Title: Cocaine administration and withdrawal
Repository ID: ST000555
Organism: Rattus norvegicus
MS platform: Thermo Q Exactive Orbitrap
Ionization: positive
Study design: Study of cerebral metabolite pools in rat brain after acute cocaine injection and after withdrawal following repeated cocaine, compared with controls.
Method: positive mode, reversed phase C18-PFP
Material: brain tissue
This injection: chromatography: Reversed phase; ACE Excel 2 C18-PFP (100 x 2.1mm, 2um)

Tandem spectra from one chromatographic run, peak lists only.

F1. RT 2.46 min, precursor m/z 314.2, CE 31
33-100%: [296.0]
8-33%: [268.1, 297.0, 314.1]
0-8%: [204.9, 269.1, 285.1, 286.1]

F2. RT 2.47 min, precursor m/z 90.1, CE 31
33-100%: [61.5, 62.2, 72.1]
8-33%: [60.3, 73.2]

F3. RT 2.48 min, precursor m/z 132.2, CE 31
33-100%: [86.1]

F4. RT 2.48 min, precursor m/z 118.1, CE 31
33-100%: [72.1]

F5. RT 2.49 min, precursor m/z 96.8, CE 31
33-100%: [69.2, 79.1]
8-33%: [55.3]
0-8%: [67.1, 68.0]

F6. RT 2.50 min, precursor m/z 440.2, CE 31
33-100%: [223.1]
8-33%: [152.1, 224.1]
0-8%: [135.1, 153.2, 194.1, 267.2, 396.1, 421.9, 423.0]

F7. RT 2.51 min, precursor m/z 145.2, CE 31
33-100%: [85.1, 127.1]
0-8%: [86.2, 99.1, 103.1]

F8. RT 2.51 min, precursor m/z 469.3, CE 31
33-100%: [448.9]
8-33%: [189.0, 402.5, 457.5]
0-8%: [161.1, 286.1, 317.3, 398.3, 407.0, 416.5, 442.8, 446.3, 451.5]

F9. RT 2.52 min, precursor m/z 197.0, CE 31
33-100%: [179.1]
8-33%: [178.2]
0-8%: [151.1, 164.0, 169.2]

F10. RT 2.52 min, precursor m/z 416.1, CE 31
33-100%: [399.0]
0-8%: [343.1]

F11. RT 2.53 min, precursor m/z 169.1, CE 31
33-100%: [151.1]
0-8%: [150.3]

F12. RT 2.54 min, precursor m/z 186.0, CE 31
33-100%: [110.1, 167.1]
8-33%: [111.1, 168.1]
0-8%: [138.9, 140.2, 156.9, 169.1]

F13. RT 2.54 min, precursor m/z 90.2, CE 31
33-100%: [61.4, 62.1, 72.1]
8-33%: [73.0]
0-8%: [59.9, 90.1]

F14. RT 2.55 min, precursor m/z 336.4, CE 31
33-100%: [278.2, 290.1, 295.2, 303.2, 318.2, 319.2]
8-33%: [194.2, 195.1, 250.3, 263.2, 273.2, 274.2, 275.2, 276.3, 277.4, 291.2, 292.2, 293.2, 304.3, 307.2, 308.2, 309.3, 317.2, 336.2]
0-8%: [162.1, 193.2, 211.8, 261.3, 264.2, 279.3, 280.2, 294.2, 305.2, 315.8, 320.3, 326.9]

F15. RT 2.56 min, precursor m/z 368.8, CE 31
33-100%: [185.2, 323.6, 327.3, 338.3, 339.2, 341.2]
8-33%: [184.1, 217.4, 227.1, 231.1, 255.9, 271.2, 275.1, 281.0, 283.9, 296.3, 298.3, 299.6, 308.2, 309.0, 310.3, 312.2, 313.4, 326.3, 332.3, 337.5, 340.4, 342.1, 350.2, 351.2, 352.2, 353.5, 355.2, 358.3, 360.1, 361.0]

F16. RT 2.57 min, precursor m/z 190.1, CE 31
33-100%: [172.0]
8-33%: [173.0, 190.0]
0-8%: [144.1]

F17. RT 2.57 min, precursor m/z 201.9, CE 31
33-100%: [143.2, 159.2, 183.1, 184.1]
8-33%: [129.1, 141.3, 142.1, 155.2, 156.2, 160.1, 173.2, 185.1]
0-8%: [101.1, 109.0, 111.1, 113.3, 114.1, 116.3, 123.2, 126.2, 127.2, 128.3, 130.1, 144.2, 145.1, 154.3, 157.0, 158.1, 165.2, 166.1, 169.1, 171.1, 172.2, 174.1, 175.2, 182.5]

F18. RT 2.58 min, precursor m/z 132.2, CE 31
33-100%: [86.1]

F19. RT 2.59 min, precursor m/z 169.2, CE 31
33-100%: [151.1]
8-33%: [150.2]
0-8%: [152.1]

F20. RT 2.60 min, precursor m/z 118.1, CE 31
33-100%: [72.1]

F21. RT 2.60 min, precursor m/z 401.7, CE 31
33-100%: [315.3, 343.4, 372.4, 383.0, 384.0, 385.3]
8-33%: [143.3, 150.1, 221.3, 243.3, 251.1, 274.4, 298.2, 300.5, 301.3, 312.3, 313.2, 316.3, 317.4, 319.1, 328.1, 330.1, 340.3, 341.4, 342.2, 344.4, 345.3, 355.0, 356.1, 357.3, 359.3, 370.2, 373.3, 380.1, 382.3, 392.0]

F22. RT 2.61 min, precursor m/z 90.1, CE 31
33-100%: [62.0, 72.1]
8-33%: [61.1]
0-8%: [73.0, 90.0]

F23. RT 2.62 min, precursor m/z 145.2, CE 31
33-100%: [85.1, 127.0]
0-8%: [86.1, 99.1, 103.2]

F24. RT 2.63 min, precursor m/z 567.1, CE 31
33-100%: [511.6]
8-33%: [205.0, 515.8]
0-8%: [177.1, 206.1, 333.2, 481.3, 483.7, 516.6, 554.1, 558.1]

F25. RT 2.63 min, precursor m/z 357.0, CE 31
33-100%: [340.0]
8-33%: [325.2, 347.7]
0-8%: [234.3, 242.2, 260.2, 268.1, 269.6, 270.5, 283.6, 292.3, 300.9, 333.7, 338.2, 344.6, 350.6]

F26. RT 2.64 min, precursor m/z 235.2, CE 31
33-100%: [86.1]
0-8%: [87.1]

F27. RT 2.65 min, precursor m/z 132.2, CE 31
33-100%: [86.1]

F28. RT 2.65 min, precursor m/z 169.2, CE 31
33-100%: [151.2]
8-33%: [150.2]

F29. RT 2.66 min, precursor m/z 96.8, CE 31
33-100%: [69.2, 79.1]
8-33%: [55.1, 68.2]

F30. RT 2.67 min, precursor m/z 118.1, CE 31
33-100%: [72.1]

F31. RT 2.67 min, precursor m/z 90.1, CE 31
33-100%: [62.0, 72.0]
8-33%: [61.3]
0-8%: [60.5, 73.1, 90.1]

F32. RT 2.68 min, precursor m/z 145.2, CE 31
33-100%: [85.1, 127.1]
0-8%: [86.2, 99.2, 103.1]

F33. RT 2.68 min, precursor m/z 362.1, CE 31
33-100%: [344.1]

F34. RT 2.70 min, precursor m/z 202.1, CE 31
33-100%: [156.1]
8-33%: [155.1, 185.0]
0-8%: [154.1, 157.1, 184.1]

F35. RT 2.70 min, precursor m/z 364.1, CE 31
33-100%: [345.1, 346.1]

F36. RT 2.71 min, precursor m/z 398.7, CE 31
33-100%: [156.2, 180.0, 244.1, 247.3, 264.1, 354.2, 371.4, 379.4, 381.4, 382.2]
8-33%: [153.0, 182.1, 200.1, 234.0, 245.4, 246.1, 257.1, 258.4, 260.3, 272.4, 294.2, 299.5, 328.1, 334.4, 338.3, 339.3, 341.1, 343.4, 352.0, 353.5, 356.5, 360.7, 364.3, 369.1, 378.3, 380.1]

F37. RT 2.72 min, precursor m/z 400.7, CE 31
33-100%: [200.0, 202.1]
8-33%: [154.1, 156.2, 201.1]
0-8%: [155.3, 341.3, 355.5, 371.3, 381.6, 382.3, 383.2]

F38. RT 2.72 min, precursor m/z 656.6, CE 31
33-100%: [644.9]
8-33%: [595.6, 623.2, 643.1, 647.5]
0-8%: [245.1, 416.2, 518.3, 528.0, 546.2, 563.1, 564.2, 569.4, 591.0, 591.7, 627.6, 629.3, 631.1, 632.8, 636.3, 637.2, 638.5, 639.4, 644.2]

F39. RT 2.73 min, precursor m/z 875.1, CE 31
33-100%: [823.3, 836.6]
8-33%: [551.5, 563.1, 606.4, 664.1, 673.4, 674.3, 691.3, 720.8, 787.6, 788.7, 793.6, 817.0, 817.7, 826.0, 830.2, 831.0, 853.3, 862.8, 863.4]
0-8%: [546.2, 665.1, 692.3, 755.4, 789.6, 793.0, 794.5, 824.5, 828.9, 831.8, 837.4, 839.4, 856.9, 857.8, 864.2]

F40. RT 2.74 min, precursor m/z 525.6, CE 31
33-100%: [483.9, 511.5]
8-33%: [217.1, 245.0, 476.4, 514.9, 515.7]
0-8%: [156.2, 181.1, 199.2, 319.1, 323.2, 359.2, 368.0, 416.2, 427.1, 447.2, 477.1, 498.9, 500.2, 501.3, 502.3, 512.5, 514.2]
